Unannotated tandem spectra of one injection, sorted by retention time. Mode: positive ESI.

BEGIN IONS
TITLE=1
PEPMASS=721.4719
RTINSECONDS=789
225.070 3
438.242 3
494.259 3
495.267 3
510.273 5
511.271 100
512.273 31
513.279 5
719.529 4
721.472 96
END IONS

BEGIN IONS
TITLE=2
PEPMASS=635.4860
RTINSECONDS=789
179.066 9
225.078 11
262.108 12
280.123 9
311.183 7
353.230 10
355.218 8
632.508 7
633.435 10
635.486 100
END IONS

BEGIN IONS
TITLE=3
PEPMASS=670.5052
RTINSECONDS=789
177.089 12
193.119 6
428.239 6
446.251 18
499.373 6
558.374 28
559.378 14
629.370 22
630.380 10
670.499 100
END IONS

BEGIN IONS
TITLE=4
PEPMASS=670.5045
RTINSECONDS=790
177.091 4
334.127 4
337.231 5
428.240 5
446.251 20
447.251 10
448.250 4
558.376 44
559.381 19
670.501 100
END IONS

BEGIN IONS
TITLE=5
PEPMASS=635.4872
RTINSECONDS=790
138.069 6
225.076 3
264.128 6
337.196 3
353.231 14
355.209 3
467.348 5
632.421 4
633.427 10
635.485 100
END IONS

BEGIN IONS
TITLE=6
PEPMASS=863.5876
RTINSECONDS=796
247.092 18
281.107 10
293.100 16
311.110 23
745.484 11
801.536 12
802.554 11
803.555 11
861.567 100
863.586 68
END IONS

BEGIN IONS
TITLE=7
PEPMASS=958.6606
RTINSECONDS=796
321.128 17
349.130 29
360.182 11
367.132 15
446.178 9
789.481 9
841.559 9
901.602 9
956.646 43
958.658 100
END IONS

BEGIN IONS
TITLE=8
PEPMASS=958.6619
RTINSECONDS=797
303.127 14
331.112 15
349.130 22
370.163 11
406.186 11
898.637 13
901.596 18
902.608 10
956.647 39
958.657 100
END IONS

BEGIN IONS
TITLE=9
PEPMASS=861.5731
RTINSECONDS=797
247.099 18
265.105 14
293.102 16
311.113 49
351.112 17
801.545 20
804.562 15
858.606 15
859.608 14
861.570 100
END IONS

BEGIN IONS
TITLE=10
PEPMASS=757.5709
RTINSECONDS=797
320.154 8
431.251 14
432.238 17
433.251 8
515.384 15
516.369 8
645.445 21
646.444 8
755.634 8
757.568 100
END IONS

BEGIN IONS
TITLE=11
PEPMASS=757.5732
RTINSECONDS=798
299.061 4
431.251 8
432.237 11
515.377 13
516.378 5
533.319 6
543.376 5
645.443 13
646.448 5
757.570 100
END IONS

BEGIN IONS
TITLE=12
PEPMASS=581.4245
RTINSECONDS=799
225.175 5
312.171 4
313.181 13
341.217 6
577.452 4
578.378 6
578.437 11
579.457 11
581.422 100
END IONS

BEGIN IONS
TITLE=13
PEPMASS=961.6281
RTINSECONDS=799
303.128 10
331.119 26
349.129 26
350.132 11
367.140 10
901.595 13
902.610 12
958.659 84
959.658 42
961.622 100
END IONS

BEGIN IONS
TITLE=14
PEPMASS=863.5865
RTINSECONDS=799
287.089 13
293.101 29
309.104 14
311.115 31
351.114 16
568.262 15
689.421 19
859.616 20
861.570 100
863.587 90
END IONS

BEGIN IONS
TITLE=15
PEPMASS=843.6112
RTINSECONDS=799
257.151 7
498.365 5
649.471 7
731.488 9
761.604 7
762.610 13
783.579 23
784.593 6
841.795 5
843.608 100
END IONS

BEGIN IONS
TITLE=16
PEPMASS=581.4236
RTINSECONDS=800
180.098 7
294.165 5
313.178 12
314.191 5
341.211 13
342.213 5
343.215 3
578.445 13
579.437 10
581.422 100
END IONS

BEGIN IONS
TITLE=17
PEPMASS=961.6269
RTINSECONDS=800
314.171 10
331.115 10
349.128 36
367.138 20
406.190 12
901.602 18
957.658 12
958.658 100
959.661 57
961.620 99
END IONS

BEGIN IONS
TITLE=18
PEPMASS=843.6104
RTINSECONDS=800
305.154 7
417.267 7
498.335 7
601.422 6
731.481 7
761.599 9
775.531 11
783.582 19
784.578 6
843.607 100
END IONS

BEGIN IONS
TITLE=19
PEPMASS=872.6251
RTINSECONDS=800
290.174 7
305.099 8
323.116 12
359.245 6
362.157 6
760.500 8
815.561 8
816.580 8
870.607 29
872.620 100
END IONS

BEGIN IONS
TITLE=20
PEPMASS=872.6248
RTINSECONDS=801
305.101 11
323.115 22
324.118 11
362.151 7
758.469 7
760.493 7
812.604 11
815.562 10
870.602 33
872.621 100
END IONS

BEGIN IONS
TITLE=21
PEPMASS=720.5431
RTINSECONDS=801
234.148 13
280.154 10
392.284 10
436.282 12
452.294 30
453.301 11
608.413 13
678.534 9
718.534 10
720.539 100
END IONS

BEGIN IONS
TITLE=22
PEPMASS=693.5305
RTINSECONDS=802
122.098 6
341.163 6
411.274 11
652.487 7
690.517 7
691.465 12
693.525 100
END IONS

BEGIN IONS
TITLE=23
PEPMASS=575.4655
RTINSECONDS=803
345.238 4
347.258 29
348.259 10
351.174 7
463.304 6
533.333 6
572.421 5
573.390 12
573.447 60
575.464 100
END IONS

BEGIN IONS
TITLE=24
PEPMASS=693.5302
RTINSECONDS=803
311.294 3
369.222 3
410.270 3
411.271 15
412.271 4
549.480 4
689.515 3
691.464 18
693.527 100
END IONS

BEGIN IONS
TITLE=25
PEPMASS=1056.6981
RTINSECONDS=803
373.205 8
380.184 8
416.205 13
444.192 5
996.666 15
997.672 11
997.754 6
1056.698 100
END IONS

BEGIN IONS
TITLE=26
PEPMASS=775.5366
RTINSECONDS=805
173.150 9
221.082 14
265.071 19
267.087 25
268.105 9
285.096 13
663.411 20
664.422 14
665.427 9
775.536 100
END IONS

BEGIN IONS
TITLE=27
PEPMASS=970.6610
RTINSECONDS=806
146.117 7
326.174 10
354.167 8
400.183 13
418.187 14
419.199 7
492.265 7
910.649 13
967.701 10
970.657 100
END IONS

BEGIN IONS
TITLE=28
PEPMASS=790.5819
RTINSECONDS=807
548.385 10
565.290 9
577.384 6
678.455 19
678.514 11
679.462 9
786.576 8
787.541 9
787.592 7
790.576 100
END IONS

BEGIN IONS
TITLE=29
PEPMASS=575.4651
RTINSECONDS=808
122.096 8
345.237 9
347.254 53
348.259 19
409.155 5
572.483 11
573.453 24
575.466 100
END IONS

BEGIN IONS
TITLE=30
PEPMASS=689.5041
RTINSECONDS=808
345.186 6
435.187 7
437.197 4
465.243 6
577.371 12
578.378 5
686.414 8
686.493 6
687.517 41
689.496 100
END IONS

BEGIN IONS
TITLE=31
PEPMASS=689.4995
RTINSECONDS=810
465.245 24
521.305 5
577.372 33
578.382 17
579.382 6
686.417 5
686.507 5
686.564 5
687.514 26
689.498 100
END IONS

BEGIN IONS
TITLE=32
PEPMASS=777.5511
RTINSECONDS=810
193.083 9
221.081 29
223.099 11
247.066 10
249.079 24
265.072 11
267.088 31
285.096 14
775.537 77
777.553 100
END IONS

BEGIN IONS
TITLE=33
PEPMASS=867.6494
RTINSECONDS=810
277.109 61
316.155 60
486.354 81
509.308 81
519.360 59
700.485 73
758.482 61
811.587 54
812.598 94
865.645 100
END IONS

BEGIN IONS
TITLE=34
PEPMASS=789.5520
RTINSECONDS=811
235.098 7
279.087 11
505.274 4
565.301 4
677.424 21
678.442 7
729.531 4
786.587 13
787.590 13
789.549 100
END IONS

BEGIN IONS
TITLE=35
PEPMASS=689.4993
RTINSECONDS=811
353.122 5
421.254 4
465.242 18
466.251 5
577.371 27
578.374 10
579.381 5
634.433 3
687.513 8
689.498 100
END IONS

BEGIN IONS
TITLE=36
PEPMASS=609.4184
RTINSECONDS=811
263.140 9
392.742 8
400.991 8
441.232 8
606.413 19
607.534 12
607.582 9
609.416 100
END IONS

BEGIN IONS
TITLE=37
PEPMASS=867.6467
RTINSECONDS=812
362.160 65
519.366 72
678.497 45
700.471 88
810.589 46
812.607 96
813.607 46
863.587 42
865.633 41
867.641 100
END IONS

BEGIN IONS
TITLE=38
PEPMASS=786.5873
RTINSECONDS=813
235.096 14
279.086 38
565.296 11
674.455 12
677.427 31
729.524 32
783.498 21
784.499 11
784.568 19
786.583 100
END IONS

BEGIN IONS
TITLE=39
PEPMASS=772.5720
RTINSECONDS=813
166.098 11
293.178 6
335.217 15
354.160 6
391.284 51
392.288 13
393.282 7
519.368 11
663.394 5
772.573 100
END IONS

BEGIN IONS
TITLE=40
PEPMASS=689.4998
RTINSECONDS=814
353.124 4
465.247 10
466.250 4
521.317 4
577.371 20
578.375 6
579.385 17
580.390 5
687.515 5
689.498 100
END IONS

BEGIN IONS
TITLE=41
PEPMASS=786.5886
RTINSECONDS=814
207.102 20
235.097 27
279.087 100
297.097 23
617.403 36
677.424 44
678.423 21
729.528 57
730.532 19
786.585 96
END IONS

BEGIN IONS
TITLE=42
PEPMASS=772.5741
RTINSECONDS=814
194.131 17
207.134 13
278.142 7
335.221 29
336.224 10
391.280 38
519.363 18
520.368 9
660.447 9
772.569 100
END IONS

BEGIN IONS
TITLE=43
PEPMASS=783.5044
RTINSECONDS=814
233.085 44
235.095 42
251.095 46
261.079 47
279.085 100
297.100 75
674.459 60
677.424 38
729.532 56
783.502 62
END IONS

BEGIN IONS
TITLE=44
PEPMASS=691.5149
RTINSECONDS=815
465.245 3
467.262 7
468.268 4
577.369 6
578.377 4
579.385 29
580.387 9
688.463 2
689.496 27
691.511 100
END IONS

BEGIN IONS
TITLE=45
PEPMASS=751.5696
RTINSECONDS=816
197.081 6
266.135 7
297.112 9
331.161 6
469.314 17
492.852 7
515.390 8
709.376 7
749.514 16
751.566 100
END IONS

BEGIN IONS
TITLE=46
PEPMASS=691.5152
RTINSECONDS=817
433.310 2
465.242 3
466.249 3
467.259 7
577.366 7
578.384 2
579.386 16
580.391 6
689.495 28
691.510 100
END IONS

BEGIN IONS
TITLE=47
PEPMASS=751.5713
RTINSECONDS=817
313.291 6
411.293 5
469.322 7
645.431 6
709.372 6
747.563 4
748.608 6
749.505 16
749.686 4
751.567 100
END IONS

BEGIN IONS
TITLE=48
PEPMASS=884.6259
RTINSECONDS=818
328.155 4
346.169 5
374.159 17
375.163 6
392.171 4
712.479 7
772.504 5
824.604 12
825.601 6
884.620 100
END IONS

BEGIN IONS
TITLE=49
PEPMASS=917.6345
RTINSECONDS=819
146.115 48
257.144 35
351.103 41
625.220 36
643.223 59
746.489 59
858.627 33
914.669 51
915.503 36
917.632 100
END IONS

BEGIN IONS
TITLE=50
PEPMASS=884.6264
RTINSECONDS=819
302.174 6
374.159 16
375.164 6
392.170 4
712.470 5
772.493 4
824.600 12
825.603 5
826.604 4
884.621 100
END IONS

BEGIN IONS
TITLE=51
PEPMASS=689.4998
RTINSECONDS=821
353.125 4
459.309 3
465.246 13
466.250 5
467.257 7
577.370 33
578.377 9
579.382 14
580.388 6
689.494 100
END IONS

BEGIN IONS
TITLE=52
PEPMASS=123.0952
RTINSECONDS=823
103.953 13
105.955 7
106.066 36
107.072 100
108.078 14
121.092 9
123.094 32
END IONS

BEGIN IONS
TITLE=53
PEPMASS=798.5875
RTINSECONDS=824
279.086 6
574.340 7
686.460 24
687.470 8
691.545 16
692.559 8
693.541 6
795.581 16
796.589 6
798.585 100
END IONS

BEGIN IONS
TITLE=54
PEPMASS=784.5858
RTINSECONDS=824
207.103 9
233.080 29
261.076 17
269.106 10
279.087 100
297.097 45
505.277 9
617.402 21
677.418 9
729.525 25
END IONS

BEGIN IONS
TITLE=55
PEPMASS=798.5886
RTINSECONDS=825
574.332 9
686.455 22
687.464 15
688.467 3
691.548 5
695.532 3
794.549 3
795.593 3
796.625 3
798.585 100
END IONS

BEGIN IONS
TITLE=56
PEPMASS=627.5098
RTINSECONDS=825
311.296 7
340.353 10
341.355 3
373.281 52
374.284 11
624.628 10
625.320 5
625.495 4
625.634 9
627.505 100
END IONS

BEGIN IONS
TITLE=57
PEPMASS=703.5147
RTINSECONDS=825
479.261 8
480.263 5
519.364 6
533.376 5
536.338 4
591.386 23
592.387 6
594.442 4
700.533 6
703.509 100
END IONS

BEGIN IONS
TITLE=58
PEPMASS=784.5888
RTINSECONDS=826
207.104 14
233.083 26
251.090 20
261.076 11
279.087 100
297.097 31
505.272 9
617.398 19
677.424 15
729.526 19
END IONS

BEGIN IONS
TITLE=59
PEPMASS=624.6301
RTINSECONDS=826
163.050 16
311.297 37
340.359 21
373.282 100
374.289 21
621.426 19
621.507 17
624.635 35
END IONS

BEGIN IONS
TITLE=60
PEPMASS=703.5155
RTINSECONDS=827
367.133 3
368.140 2
461.249 2
479.261 13
480.265 3
591.388 23
592.389 11
593.393 3
701.534 3
703.511 100
END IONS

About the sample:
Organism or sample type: Cyanobacteria
Acquired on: maXis
Study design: A crude extract library of field-collected marine cyanobacteria from Panama and the Red Sea, profiled by LC-MS/MS for natural product discovery. Each run is a different field collection, with no designed comparison between groups.
Preparation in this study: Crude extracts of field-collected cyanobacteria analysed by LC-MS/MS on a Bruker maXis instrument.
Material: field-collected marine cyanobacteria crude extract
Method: maXis LC-MS/MS
Title: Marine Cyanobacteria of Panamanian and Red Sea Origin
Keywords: cyanobacteria
